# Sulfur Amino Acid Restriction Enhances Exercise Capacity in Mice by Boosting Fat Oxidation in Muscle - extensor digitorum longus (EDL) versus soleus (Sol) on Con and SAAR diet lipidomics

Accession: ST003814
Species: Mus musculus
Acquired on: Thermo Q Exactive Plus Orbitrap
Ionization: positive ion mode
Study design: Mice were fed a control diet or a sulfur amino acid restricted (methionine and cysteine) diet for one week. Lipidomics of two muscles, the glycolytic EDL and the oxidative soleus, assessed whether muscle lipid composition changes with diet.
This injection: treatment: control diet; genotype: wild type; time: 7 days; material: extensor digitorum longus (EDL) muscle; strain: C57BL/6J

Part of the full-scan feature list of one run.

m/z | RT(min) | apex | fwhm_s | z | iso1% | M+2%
563.576 | 17.65 | 8.3e5 | 20 | - | - | -
974.838 | 17.65 | 5.1e5 | 14 | 1 | 71 | -
791.499 | 17.65 | 4.1e5 | 10 | - | - | -
869.723 | 17.65 | 3.9e5 | 13 | - | - | -
986.838 | 17.67 | 1.8e6 | 14 | 1 | 73 | -
720.613 | 17.67 | 1.2e6 | 13 | 1 | 46 | -
429.372 | 17.67 | 5.6e5 | 57 | 1 | 31 | -
257.226 | 17.67 | 3.9e5 | 38 | - | - | -
494.529 | 17.67 | 3.3e5 | 7 | - | - | -
738.661 | 17.70 | 1.9e6 | 14 | 1 | 55 | -
790.703 | 17.70 | 6.0e5 | 22 | 1 | 69 | -
748.683 | 17.70 | 5.3e5 | 158 | - | - | -
696.686 | 17.70 | 4.5e5 | 10 | 1 | 46 | -
781.758 | 17.70 | 4.5e5 | 167 | - | - | -
784.728 | 17.72 | 2.7e6 | 34 | 1 | 56 | -
764.676 | 17.72 | 2.6e6 | 14 | 1 | 46 | -
759.672 | 17.72 | 2.4e6 | 82 | 1 | 43 | 13
766.693 | 17.72 | 1.2e6 | 10 | 1 | 56 | -
854.746 | 17.72 | 9.5e5 | 13 | - | - | -
838.749 | 17.72 | 9.3e5 | 20 | 1 | 57 | -
710.629 | 17.72 | 8.6e5 | 7 | 1 | 54 | -
664.696 | 17.72 | 7.9e5 | 60 | 1 | 47 | -
743.677 | 17.72 | 6.1e5 | 22 | 1 | 44 | -
652.660 | 17.72 | 5.5e5 | 8 | 1 | 42 | -
656.541 | 17.72 | 3.6e5 | 25 | - | - | -
888.765 | 17.74 | 2.9e6 | 18 | 1 | 59 | -
892.760 | 17.74 | 6.3e5 | 14 | 1 | 62 | -
702.648 | 17.74 | 5.6e5 | 29 | - | - | -
952.759 | 17.74 | 3.9e5 | 36 | 1 | 59 | -
955.778 | 17.74 | 3.9e5 | 35 | - | - | -
595.622 | 17.74 | 3.6e5 | 38 | - | - | -
591.396 | 17.74 | 3.3e5 | 6 | - | - | -
958.807 | 17.77 | 1.5e6 | 13 | 1 | 65 | -
780.755 | 17.77 | 7.9e5 | 159 | - | - | -
895.739 | 17.77 | 4.9e5 | 14 | - | - | -
884.733 | 17.77 | 4.2e5 | 15 | 1 | 72 | -
409.331 | 17.77 | 3.6e5 | 13 | - | - | -
599.432 | 17.77 | 3.6e5 | 13 | - | - | -
820.848 | 17.77 | 3.4e5 | 11 | 1 | 67 | -
529.461 | 17.79 | 1.9e6 | 10 | 1 | 36 | -
935.730 | 17.79 | 1.6e6 | 11 | 1 | 57 | -
577.592 | 17.79 | 8.2e5 | 25 | 1 | 45 | -
664.660 | 17.79 | 7.6e5 | 11 | - | - | -
874.726 | 17.79 | 5.2e5 | 11 | 1 | 57 | -
800.654 | 17.81 | 9.0e5 | 8 | 1 | 62 | -
594.618 | 17.81 | 8.4e5 | 28 | - | - | -
749.547 | 17.81 | 7.2e5 | 10 | - | - | -
736.645 | 17.81 | 7.2e5 | 8 | 1 | 53 | -
772.623 | 17.81 | 7.1e5 | 8 | 1 | 51 | -
699.594 | 17.81 | 5.0e5 | 8 | - | - | -
786.414 | 17.81 | 4.7e5 | 13 | - | - | -
834.717 | 17.81 | 3.3e5 | 27 | 1 | 51 | -
778.692 | 17.84 | 2.0e6 | 11 | 1 | 49 | 14
863.537 | 17.84 | 1.4e6 | 11 | 1 | 42 | -
790.689 | 17.84 | 1.4e6 | 11 | 1 | 55 | -
826.670 | 17.84 | 1.0e6 | 10 | 1 | 57 | -
300.232 | 17.84 | 7.6e5 | 17 | - | - | -
792.708 | 17.84 | 7.2e5 | 13 | - | - | -
844.680 | 17.84 | 5.5e5 | 11 | 1 | 68 | -
255.210 | 17.84 | 4.2e5 | 22 | - | - | -
784.456 | 17.84 | 4.1e5 | 11 | - | - | -
930.957 | 17.84 | 3.2e5 | 13 | - | - | -
860.879 | 17.84 | 3.1e5 | 13 | 1 | 59 | -
864.765 | 17.86 | 1.9e6 | 25 | 1 | 58 | -
786.652 | 17.86 | 1.1e6 | 10 | 1 | 53 | -
699.547 | 17.86 | 8.1e5 | 7 | 1 | 44 | -
918.775 | 17.86 | 7.5e5 | 15 | 1 | 63 | -
800.668 | 17.86 | 7.0e5 | 8 | 1 | 55 | -
670.598 | 17.86 | 4.7e5 | 13 | - | - | -
423.455 | 17.86 | 3.2e5 | 13 | - | - | -
572.525 | 17.88 | 1.6e6 | 21 | 1 | 35 | -
885.715 | 17.88 | 4.4e5 | 13 | - | - | -
843.705 | 17.88 | 4.1e5 | 11 | 1 | 41 | -
914.780 | 17.91 | 2.6e6 | 17 | 1 | 65 | -
900.741 | 17.91 | 1.9e6 | 11 | 1 | 57 | -
819.625 | 17.91 | 1.9e6 | 10 | 1 | 59 | 20
962.837 | 17.91 | 1.0e6 | 15 | 1 | 63 | -
910.749 | 17.91 | 5.4e5 | 15 | 1 | 61 | -
896.746 | 17.91 | 5.1e5 | 17 | - | - | -
314.247 | 17.91 | 4.8e5 | 15 | - | - | -
842.701 | 17.91 | 4.4e5 | 10 | - | - | -
892.905 | 17.93 | 3.7e5 | 25 | - | - | -
684.572 | 17.93 | 3.5e5 | 21 | - | - | -
670.556 | 17.93 | 3.1e5 | 29 | - | - | -
602.493 | 17.95 | 2.9e6 | 18 | 1 | 45 | 19
271.242 | 17.95 | 2.0e6 | 39 | 1 | 21 | -
732.616 | 17.95 | 7.8e5 | 10 | 1 | 41 | -
956.791 | 17.95 | 6.8e5 | 24 | 1 | 64 | -
804.705 | 17.95 | 4.8e5 | 11 | 1 | 70 | -
861.735 | 17.95 | 4.5e5 | 21 | - | - | -
816.707 | 17.95 | 4.5e5 | 8 | 1 | 66 | -
628.588 | 17.95 | 3.3e5 | 7 | - | - | -
696.613 | 17.98 | 1.5e6 | 11 | 1 | 51 | -
911.730 | 17.98 | 1.1e6 | 13 | 1 | 55 | -
522.560 | 17.98 | 5.1e5 | 10 | - | - | -
437.471 | 17.98 | 4.8e5 | 17 | - | - | -
740.712 | 17.98 | 3.3e5 | 10 | - | - | -
710.700 | 17.98 | 3.1e5 | 11 | - | - | -
988.853 | 18.00 | 1.8e6 | 14 | 1 | 75 | 25
746.629 | 18.00 | 8.7e5 | 10 | 1 | 48 | -
798.639 | 18.00 | 5.9e5 | 11 | 1 | 53 | -
936.819 | 18.00 | 3.3e5 | 21 | - | - | -
790.837 | 18.02 | 7.5e5 | 10 | 1 | 53 | -
860.732 | 18.02 | 7.4e5 | 20 | - | - | -
962.678 | 18.02 | 5.1e5 | 10 | 1 | 73 | -
976.853 | 18.02 | 4.7e5 | 14 | 1 | 72 | -
637.669 | 18.02 | 3.6e5 | 24 | - | - | -
626.572 | 18.05 | 1.0e6 | 10 | 1 | 41 | -
527.482 | 18.05 | 1.0e6 | 13 | 1 | 36 | -
855.743 | 18.05 | 6.7e5 | 17 | 1 | 70 | -
969.834 | 18.05 | 6.7e5 | 14 | - | - | -
897.753 | 18.05 | 6.7e5 | 21 | 1 | 53 | -
918.921 | 18.05 | 6.2e5 | 49 | 1 | 62 | -
954.775 | 18.05 | 5.9e5 | 36 | - | - | -
976.694 | 18.05 | 4.0e5 | 7 | 1 | 65 | -
869.722 | 18.05 | 3.6e5 | 15 | 1 | 72 | -
937.746 | 18.07 | 1.6e6 | 14 | 1 | 58 | -
722.629 | 18.07 | 1.4e6 | 11 | 1 | 51 | -
760.645 | 18.07 | 1.4e6 | 13 | 1 | 52 | -
570.545 | 18.07 | 6.6e5 | 10 | 1 | 42 | -
553.519 | 18.07 | 4.9e5 | 8 | - | - | -
678.676 | 18.07 | 3.4e5 | 10 | - | - | -
583.426 | 18.09 | 1.7e6 | 10 | 1 | 39 | -
960.822 | 18.09 | 1.6e6 | 13 | 1 | 66 | -
886.749 | 18.09 | 1.5e6 | 18 | 1 | 63 | -
613.447 | 18.09 | 1.4e6 | 21 | 1 | 40 | -
840.764 | 18.09 | 5.0e5 | 13 | 1 | 47 | -
705.602 | 18.09 | 4.5e5 | 8 | - | - | -
669.629 | 18.09 | 3.3e5 | 113 | - | - | -
842.665 | 18.12 | 1.9e6 | 10 | 1 | 62 | -
529.461 | 18.12 | 5.9e5 | 10 | 1 | 31 | -
793.611 | 18.12 | 5.0e5 | 18 | - | - | -
611.597 | 18.12 | 3.9e5 | 8 | - | - | -
972.858 | 18.12 | 3.5e5 | 24 | 1 | 61 | -
882.777 | 18.14 | 1.8e6 | 11 | 1 | 62 | 18
584.561 | 18.14 | 5.7e5 | 10 | 1 | 42 | -
586.540 | 18.14 | 5.0e5 | 18 | - | - | -
920.791 | 18.14 | 4.7e5 | 17 | 1 | 62 | -
754.692 | 18.14 | 4.3e5 | 13 | 1 | 61 | -
591.607 | 18.16 | 7.4e5 | 18 | 1 | 39 | -
637.613 | 18.16 | 3.9e5 | 7 | - | - | -
968.828 | 18.16 | 3.5e5 | 14 | - | - | -
866.780 | 18.19 | 1.7e6 | 13 | 1 | 67 | 19
792.707 | 18.19 | 1.2e6 | 14 | 1 | 62 | -
958.806 | 18.19 | 1.0e6 | 15 | 1 | 64 | -
608.634 | 18.19 | 8.9e5 | 27 | 1 | 49 | -
766.692 | 18.19 | 8.3e5 | 10 | 1 | 54 | -
794.724 | 18.19 | 4.7e5 | 11 | 1 | 64 | -
738.661 | 18.19 | 3.6e5 | 6 | - | - | -
724.716 | 18.19 | 3.5e5 | 11 | 1 | 62 | -
780.707 | 18.21 | 1.2e6 | 11 | 1 | 48 | 25
678.712 | 18.21 | 1.0e6 | 32 | 1 | 51 | -
888.707 | 18.21 | 7.9e5 | 14 | 1 | 57 | -
909.794 | 18.23 | 2.5e6 | 15 | 1 | 34 | 8
912.765 | 18.23 | 1.9e6 | 17 | 1 | 65 | -
598.555 | 18.23 | 5.7e5 | 8 | - | - | -
913.746 | 18.23 | 3.9e5 | 13 | - | - | -
788.750 | 18.23 | 3.8e5 | 32 | - | - | -
800.667 | 18.26 | 2.4e6 | 11 | 1 | 54 | 12
892.796 | 18.26 | 1.9e6 | 21 | 1 | 58 | -
772.636 | 18.26 | 1.6e6 | 8 | 1 | 52 | -
681.418 | 18.26 | 1.4e6 | 10 | 1 | 41 | 30
528.477 | 18.26 | 1.2e6 | 10 | 1 | 39 | -
511.451 | 18.26 | 1.1e6 | 10 | 1 | 39 | -
647.984 | 18.26 | 1.0e6 | 10 | 1 | 47 | -
522.560 | 18.26 | 8.7e5 | 10 | 1 | 33 | -
669.439 | 18.26 | 7.3e5 | 10 | 1 | 35 | -
798.651 | 18.26 | 5.5e5 | 8 | 1 | 60 | -
399.177 | 18.26 | 4.7e5 | 39 | - | - | -
646.943 | 18.26 | 4.0e5 | 6 | - | - | -
584.540 | 18.26 | 3.6e5 | 8 | - | - | -
265.252 | 18.26 | 3.6e5 | 212 | - | - | -
609.666 | 18.26 | 3.3e5 | 7 | - | - | -
730.619 | 18.26 | 3.1e5 | 22 | - | - | -
479.392 | 18.28 | 7.6e5 | 155 | - | - | -
790.703 | 18.28 | 6.4e5 | 25 | - | - | -
764.675 | 18.28 | 3.7e5 | 7 | 1 | 55 | -
610.554 | 18.28 | 3.3e5 | 8 | - | - | -
539.482 | 18.30 | 1.3e6 | 11 | 1 | 36 | -
806.722 | 18.30 | 7.6e5 | 11 | 1 | 57 | -
939.761 | 18.30 | 4.7e5 | 14 | 1 | 58 | -
556.508 | 18.30 | 4.1e5 | 10 | - | - | -
818.720 | 18.30 | 3.9e5 | 10 | - | - | -
622.650 | 18.33 | 1.1e6 | 22 | 1 | 44 | -
692.727 | 18.33 | 9.4e5 | 29 | 1 | 51 | -
605.623 | 18.33 | 7.8e5 | 20 | 1 | 50 | -
646.929 | 18.33 | 6.7e5 | 11 | 1 | 42 | -
542.493 | 18.33 | 5.7e5 | 11 | 1 | 40 | -
814.445 | 18.33 | 4.6e5 | 11 | - | - | -
816.718 | 18.33 | 3.3e5 | 39 | - | - | -
974.007 | 18.33 | 3.1e5 | 7 | - | - | -
846.728 | 18.33 | 3.1e5 | 15 | 1 | 53 | -
525.466 | 18.35 | 2.4e6 | 10 | 1 | 34 | -
862.749 | 18.35 | 1.5e6 | 24 | - | - | -
464.373 | 18.35 | 1.2e6 | 195 | - | - | -
944.827 | 18.35 | 5.0e5 | 29 | 1 | 64 | -
794.617 | 18.35 | 3.6e5 | 22 | - | - | -
918.811 | 18.37 | 1.5e6 | 27 | 1 | 62 | -
748.644 | 18.37 | 7.5e5 | 20 | 1 | 58 | -
891.569 | 18.37 | 7.0e5 | 13 | 1 | 56 | -
